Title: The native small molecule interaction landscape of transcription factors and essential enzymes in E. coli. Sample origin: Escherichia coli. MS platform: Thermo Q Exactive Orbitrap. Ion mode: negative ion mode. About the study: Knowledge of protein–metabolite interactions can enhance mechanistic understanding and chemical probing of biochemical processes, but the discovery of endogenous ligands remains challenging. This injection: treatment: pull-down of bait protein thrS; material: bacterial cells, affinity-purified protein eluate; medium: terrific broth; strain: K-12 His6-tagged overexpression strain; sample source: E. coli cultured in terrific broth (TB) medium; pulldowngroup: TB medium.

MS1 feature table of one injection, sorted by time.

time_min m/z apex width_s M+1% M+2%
5.22 158.089 2.4e4 287 - -
5.22 264.159 1.9e4 8 - -
5.22 188.100 1.6e4 6 - -
5.22 107.049 1.5e4 17 - -
5.24 146.045 2.6e4 298 - -
5.24 118.028 2.1e4 220 - -
5.24 194.988 1.6e4 28 - -
5.24 150.063 1.5e4 15 - -
5.26 134.067 2.8e4 20 - -
5.26 150.055 2.2e4 272 - -
5.26 168.056 1.8e4 18 - -
5.26 158.992 1.6e4 20 - -
5.26 317.124 1.5e4 15 - -
5.28 138.909 2.2e4 69 - -
5.28 315.181 2.1e4 66 - -
5.28 300.810 2.1e4 16 - -
5.31 149.063 2.9e4 188 - -
5.31 144.102 2.1e4 10 - -
5.31 241.870 1.5e4 15 - -
5.31 179.019 1.5e4 20 - -
5.31 341.288 1.4e4 14 - -
5.31 359.207 1.4e4 6 - -
5.33 178.843 2.4e4 50 - -
5.33 176.894 2.2e4 50 - -
5.33 131.053 2.0e4 271 - -
5.33 171.846 1.7e4 19 - -
5.33 218.895 1.6e4 17 - -
5.33 247.170 1.6e4 14 - -
5.33 262.852 1.5e4 10 - -
5.33 207.065 1.4e4 9 - -
5.35 340.794 1.6e4 11 - -
5.37 240.087 4.6e4 18 - -
5.37 144.110 3.2e4 70 - -
5.37 149.079 1.5e4 11 - -
5.37 117.045 1.4e4 15 - -
5.39 206.943 3.5e4 8 - -
5.39 160.955 3.0e4 6 - -
5.39 145.031 2.3e4 292 - -
5.39 144.054 1.9e4 18 - -
5.39 167.107 1.4e4 10 - -
5.41 204.945 5.2e4 10 - -
5.41 165.091 1.8e4 44 - -
5.41 275.150 1.7e4 34 - -
5.41 179.107 1.5e4 14 - -
5.43 134.046 1.4e4 9 - -
5.45 324.859 1.9e4 32 - -
5.45 207.102 1.8e4 38 - -
5.45 206.897 1.4e4 19 - -
5.48 193.086 2.6e4 280 - -
5.50 187.115 1.8e4 27 - -
5.50 127.014 1.6e4 27 - -
5.50 137.096 1.5e4 22 - -
5.52 197.902 2.2e4 37 - -
5.52 271.228 1.7e4 22 - -
5.52 134.972 1.6e4 5 - -
5.52 195.138 1.6e4 19 - -
5.54 285.207 2.6e4 5 - -
5.56 311.186 1.4e5 5 - -
5.56 125.899 1.1e5 22 - -
5.56 179.074 1.1e5 6 - -
5.56 215.164 6.7e4 8 - -
5.56 244.874 6.0e4 61 - -
5.56 150.956 2.0e4 57 - -
5.56 224.092 1.7e4 6 - -
5.56 331.139 1.6e4 20 - -
5.56 227.055 1.6e4 15 - -
5.56 181.013 1.6e4 10 - -
5.58 284.867 5.3e4 55 - -
5.58 166.956 3.0e4 43 - -
5.58 297.170 1.8e4 9 - -
5.58 281.139 1.7e4 53 - -
5.58 188.100 1.6e4 17 - -
5.58 285.098 1.5e4 20 - -
5.60 496.795 1.6e4 17 - -
5.60 228.160 1.5e4 19 - -
5.60 330.308 1.5e4 19 - -
5.62 390.831 3.3e4 46 - -
5.62 233.191 1.9e4 10 - -
5.62 223.097 1.8e4 28 - -
5.62 189.127 1.6e4 13 - -
5.62 125.034 1.5e4 13 - -
5.64 277.144 7.1e4 6 - -
5.64 160.083 3.6e4 18 - -
5.64 150.008 2.8e4 101 - -
5.64 456.803 2.6e4 42 - -
5.64 206.949 2.4e4 39 - -
5.64 185.111 2.2e4 281 - -
5.64 612.796 1.9e4 23 - -
5.67 161.063 3.0e4 63 - -
5.67 546.824 2.5e4 23 - -
5.67 157.013 1.7e4 19 - -
5.67 201.149 1.5e4 20 - -
5.67 144.990 1.5e4 10 - -
5.67 149.078 1.4e4 9 - -
5.69 334.896 1.1e5 36 - -
5.69 190.954 4.0e4 47 - -
5.69 140.977 3.3e4 46 - -
5.69 187.115 1.7e4 5 - -
5.69 202.952 1.6e4 27 - -
5.71 400.867 8.2e4 32 - -
5.71 144.974 2.4e4 44 - -
5.73 184.967 5.6e4 43 - -
5.73 296.919 2.6e4 41 - -
5.73 147.080 2.4e4 25 - -
5.73 350.839 2.4e4 47 - -
5.75 440.860 4.5e4 29 - -
5.75 299.186 3.0e4 41 - -
5.75 313.931 1.6e4 24 - -
5.77 244.985 1.2e5 13 - -
5.77 180.988 8.8e4 13 - -
5.77 506.831 3.0e4 27 - -
5.77 145.068 2.0e4 32 - -
5.77 188.100 1.8e4 10 - -
5.77 250.144 1.7e4 9 - -
5.79 122.966 9.3e4 43 - -
5.79 294.903 5.4e4 39 - -
5.79 362.890 2.1e4 24 - -
5.79 174.949 1.9e4 24 - -
5.81 188.938 8.2e4 43 - -
5.81 171.847 2.2e4 37 - -
5.81 197.902 1.8e4 5 - -
5.81 389.181 1.6e4 14 - -
5.84 256.926 2.9e4 46 - -
5.86 175.086 2.4e4 13 - -
5.86 209.118 1.6e4 52 - -
5.88 163.078 2.2e4 65 - -
5.88 269.175 1.9e4 41 - -
5.90 190.980 1.5e4 31 - -
5.94 287.150 1.5e4 15 - -
5.94 107.016 1.4e4 22 - -
5.96 165.003 2.7e4 164 - -
5.96 293.124 1.8e4 15 - -
5.96 227.055 1.7e4 13 - -
5.96 257.066 1.5e4 14 - -
5.96 225.185 1.5e4 9 - -
5.98 147.029 6.1e4 245 - -
5.98 146.992 4.2e4 87 - -
5.98 237.113 3.7e4 13 - -
5.98 149.044 3.4e4 340 - -
5.98 127.002 2.3e4 213 - -
5.98 311.222 2.1e4 5 - -
5.98 227.985 2.0e4 20 - -
5.98 210.040 1.9e4 23 - -
5.98 158.992 1.8e4 17 - -
5.98 154.964 1.5e4 10 - -
5.98 144.990 1.4e4 14 - -
6.01 173.956 9.2e4 214 - -
6.01 176.894 2.4e4 19 - -
6.01 144.054 2.0e4 30 - -
6.01 133.065 1.9e4 27 - -
6.01 271.082 1.8e4 10 - -
6.01 204.087 1.7e4 13 - -
6.03 271.191 4.0e4 13 - -
6.03 195.138 2.1e4 34 - -
6.05 181.035 2.5e4 42 - -
6.07 233.066 2.0e4 27 - -
6.07 307.139 2.0e4 10 - -
6.07 253.082 1.9e4 23 - -
6.07 275.150 1.9e4 13 - -
6.09 162.048 2.1e4 278 - -
6.11 140.985 2.7e4 268 - -
6.11 139.050 1.9e4 14 - -
6.11 165.058 1.7e4 28 - -
6.13 191.055 4.6e4 194 - -
6.13 156.943 3.1e4 199 - -
6.13 221.081 2.7e4 6 - -
6.13 195.050 2.5e4 104 - -
6.13 168.056 2.4e4 63 - -
6.13 230.945 1.8e4 42 - -
6.13 237.134 1.7e4 11 - -
6.13 212.092 1.6e4 29 - -
6.13 245.139 1.6e4 14 - -
6.15 166.992 6.3e4 9 - -
6.15 208.934 4.8e4 34 - -
6.15 175.024 3.3e4 95 - -
6.15 166.983 3.1e4 180 - -
6.15 311.150 1.8e4 10 - -
6.20 191.019 7.6e4 38 - -
6.20 270.207 5.5e4 5 - -
6.20 281.139 1.8e4 8 - -
6.20 127.013 1.6e4 19 - -
6.22 176.935 2.6e4 26 - -
6.22 271.155 1.7e4 32 - -
6.24 160.060 1.3e5 285 - -
6.24 350.860 9.9e4 23 28 -
6.24 327.181 9.3e4 8 - -
6.24 235.953 7.1e4 30 - -
6.24 256.846 6.1e4 64 - -
6.24 274.880 5.8e4 67 - -
6.24 155.946 5.3e4 201 - -
6.24 163.039 4.6e4 380 - -
6.24 290.893 4.4e4 20 - -
6.24 270.888 4.3e4 37 - -
6.24 297.170 4.1e4 35 - -
6.24 118.997 3.7e4 52 - -
6.24 313.931 3.0e4 30 - -
6.24 403.197 2.7e4 25 - -
6.24 199.006 2.6e4 11 - -
6.24 157.013 2.5e4 11 - -
6.24 158.992 2.3e4 9 - -
6.24 153.966 2.3e4 195 - -
6.24 247.118 2.2e4 14 - -
6.26 400.762 2.8e4 27 - -
6.26 196.894 2.6e4 8 - -
6.26 295.830 2.4e4 14 - -
6.26 181.050 2.0e4 263 - -
6.28 193.089 1.0e5 6 - -
6.28 162.913 1.9e4 9 - -
6.30 172.105 2.8e4 250 - -
6.30 209.081 2.5e4 200 - -
6.30 311.186 2.3e4 9 - -
6.30 225.025 2.1e4 14 - -
6.30 295.155 2.1e4 9 - -
6.30 371.171 2.0e4 16 - -
6.32 179.034 2.8e4 284 - -
6.32 123.080 2.0e4 277 - -
6.32 128.070 1.9e4 24 - -
6.34 236.979 1.3e5 9 - -
6.34 241.976 8.9e4 59 - -
6.34 270.904 6.1e4 50 - -
6.34 334.797 3.0e4 47 - -
6.34 186.040 2.7e4 138 - -
6.34 341.197 2.6e4 20 - -
6.34 307.155 2.6e4 10 - -
6.34 357.228 2.6e4 7 - -
6.34 342.798 2.2e4 14 - -
6.34 269.077 2.1e4 26 - -
6.36 149.023 3.3e4 334 - -
6.36 387.203 2.3e4 33 - -
6.36 139.050 2.0e4 11 - -
6.36 336.795 1.9e4 9 - -
6.36 165.091 1.9e4 7 - -
6.38 255.196 6.8e4 52 - -
6.38 152.070 2.3e4 238 - -
6.40 125.899 1.4e5 8 - -
6.40 230.985 1.1e5 29 - -
6.40 218.104 7.6e4 10 - -
6.40 294.982 6.0e4 14 - -
6.40 286.002 5.0e4 68 - -
6.40 369.300 5.0e4 8 - -
6.40 249.149 3.2e4 55 - -
6.40 300.018 3.1e4 56 - -
6.40 339.796 3.0e4 27 - -
6.40 318.848 2.3e4 14 - -
6.42 285.207 3.3e4 24 - -
6.42 271.155 1.9e4 16 - -
6.42 130.991 1.9e4 24 - -
6.45 337.796 3.8e4 50 - -
6.45 112.998 3.6e4 333 - -
6.45 163.087 3.1e4 353 - -
6.45 243.196 2.9e4 6 - -
6.45 327.217 1.8e4 14 - -
6.47 240.087 1.9e4 12 - -
6.51 236.105 1.0e5 5 - -
6.51 221.154 6.5e4 6 - -
6.51 225.149 4.0e4 45 - -
6.51 183.138 3.6e4 65 - -
6.51 393.101 3.4e4 9 - -
6.51 244.874 2.9e4 27 - -
6.51 144.102 2.3e4 15 - -
6.51 329.233 2.2e4 11 - -
6.51 162.018 2.2e4 289 - -
6.51 212.092 2.0e4 11 - -
6.53 295.155 5.6e4 12 - -
6.53 340.795 5.4e4 59 - -
6.53 177.055 2.1e4 34 - -
6.55 250.144 6.9e4 16 - -
6.55 112.039 5.2e4 385 - -
6.55 209.154 4.5e4 15 - -
6.55 116.894 3.5e4 59 - -
6.55 150.956 2.3e4 27 - -
6.55 189.094 2.3e4 5 - -
6.55 267.160 2.3e4 5 - -
6.55 161.035 2.2e4 119 - -
6.55 371.207 2.1e4 27 - -
6.55 209.118 2.0e4 11 - -
6.55 122.966 2.0e4 19 - -
6.57 221.121 1.2e5 12 - -
6.57 147.083 6.6e4 40 - -
6.57 241.870 4.5e4 59 - -
6.57 283.191 4.5e4 94 - -
6.57 170.995 3.7e4 161 - -
6.57 262.852 3.2e4 47 - -
6.57 152.985 2.8e4 139 - -
6.57 255.160 2.7e4 92 - -
6.57 195.065 2.6e4 19 - -
6.57 176.894 2.6e4 29 - -
6.57 271.191 2.2e4 15 - -
6.59 344.979 1.2e5 7 - -
6.59 262.976 1.0e5 6 - -
6.59 341.233 4.0e4 24 - -
6.59 355.203 3.5e4 20 - -
6.59 397.186 3.1e4 6 - -
6.59 137.034 2.1e4 10 - -
6.61 280.983 9.5e4 10 - -
6.61 217.180 4.0e4 10 - -
6.61 338.795 3.8e4 56 - -
6.61 151.987 3.6e4 100 - -
6.61 177.094 3.3e4 26 - -
6.63 411.347 5.4e4 6 - -
6.63 304.191 2.7e4 9 - -
6.63 198.149 2.4e4 5 - -
6.67 331.283 2.2e4 21 - -
6.69 279.917 8.8e4 7 - -
6.69 187.112 4.5e4 5 - -
6.69 214.180 4.5e4 5 - -
6.69 325.238 4.4e4 9 - -
6.69 133.066 3.6e4 21 - -
6.69 247.118 2.4e4 9 - -
6.69 184.874 2.1e4 9 - -
6.71 197.154 5.7e4 9 - -
6.71 301.038 3.8e4 38 - -
6.71 339.145 2.2e4 20 - -
6.74 399.275 4.3e4 10 - -
6.74 463.291 2.1e4 10 - -
6.74 135.047 2.0e4 16 - -
6.76 227.985 3.2e4 46 - -
6.76 270.215 3.0e4 49 - -
6.76 228.983 2.8e4 25 - -
6.76 145.031 2.7e4 15 - -
6.76 235.871 2.6e4 34 - -
6.76 187.115 2.2e4 11 - -
6.76 185.111 2.2e4 11 - -
6.78 394.975 5.0e4 5 - -
6.78 193.086 2.9e4 26 - -
6.78 224.027 2.8e4 27 - -
6.78 133.068 2.5e4 11 - -
6.78 211.170 2.4e4 10 - -
6.80 431.218 6.4e4 7 - -
6.80 191.110 3.8e4 25 - -
6.80 415.233 2.5e4 14 - -
6.82 383.280 8.1e4 7 - -
6.82 453.395 5.9e4 5 - -
6.82 286.976 5.7e4 7 - -
6.82 327.254 5.6e4 6 - -
6.82 248.080 5.3e4 14 - -
6.82 245.154 4.9e4 9 - -
6.82 315.254 3.6e4 15 - -
6.82 173.099 3.1e4 30 - -
6.82 242.066 3.0e4 170 - -
6.82 153.018 2.9e4 270 - -
6.82 214.070 2.7e4 297 - -
6.84 214.832 1.1e5 92 - -
6.84 194.071 1.1e5 7 - -
6.84 127.896 1.0e5 98 - -
6.84 177.040 1.0e5 16 - -
6.84 169.848 7.8e4 156 - -
6.84 315.136 7.4e4 5 - -
6.84 167.850 5.8e4 121 - -
6.84 150.008 4.9e4 15 - -
6.84 244.997 4.5e4 20 - -
6.84 261.098 3.5e4 63 - -
6.84 235.097 3.3e4 6 - -
6.84 299.186 2.2e4 11 - -
6.86 368.976 1.2e5 11 - -
6.86 555.259 7.0e4 6 - -
6.86 209.081 2.4e4 20 - -
6.88 401.327 2.7e4 324 - -
6.88 261.222 2.2e4 21 - -
6.90 475.246 1.2e5 7 - -
6.90 161.099 7.4e4 26 - -
6.90 185.111 3.2e4 5 - -
6.90 365.269 2.9e4 5 - -
6.90 339.181 2.3e4 10 - -
6.92 352.894 1.1e5 5 - -
6.92 380.032 4.8e4 35 - -
6.92 225.185 4.3e4 14 - -
6.92 241.180 4.1e4 83 - -
6.94 277.144 1.3e5 11 - -
6.94 212.165 5.2e4 5 - -
6.94 293.124 4.0e4 58 - -
6.94 165.055 3.3e4 351 - -
6.96 316.935 1.1e5 5 - -
6.96 519.272 9.4e4 6 - -
6.96 118.040 3.3e4 76 - -
6.96 145.013 3.2e4 104 - -
6.98 367.285 7.1e4 10 - -
6.98 277.181 5.5e4 9 - -
6.98 385.296 4.5e4 12 - -
6.98 169.016 3.1e4 41 - -
6.98 303.108 2.8e4 22 - -
6.98 301.093 2.7e4 25 - -
6.98 110.023 2.6e4 146 - -
6.98 297.170 2.5e4 7 - -
6.98 253.082 2.5e4 15 - -
6.98 271.155 2.4e4 6 - -
7.00 355.285 1.5e5 7 - -
7.00 281.143 1.4e5 12 - -
7.00 212.834 1.0e5 48 - -
7.00 344.223 9.5e4 5 - -
7.00 118.931 9.2e4 83 - -
7.00 149.955 5.2e4 76 - -
7.00 205.071 5.0e4 200 - -
7.00 441.322 4.9e4 6 - -
7.00 134.864 4.0e4 43 - -
7.00 257.066 3.9e4 58 - -
7.00 243.196 3.6e4 11 - -
7.00 284.974 3.3e4 32 - -
7.00 229.127 3.2e4 64 - -
7.00 169.069 3.1e4 55 - -
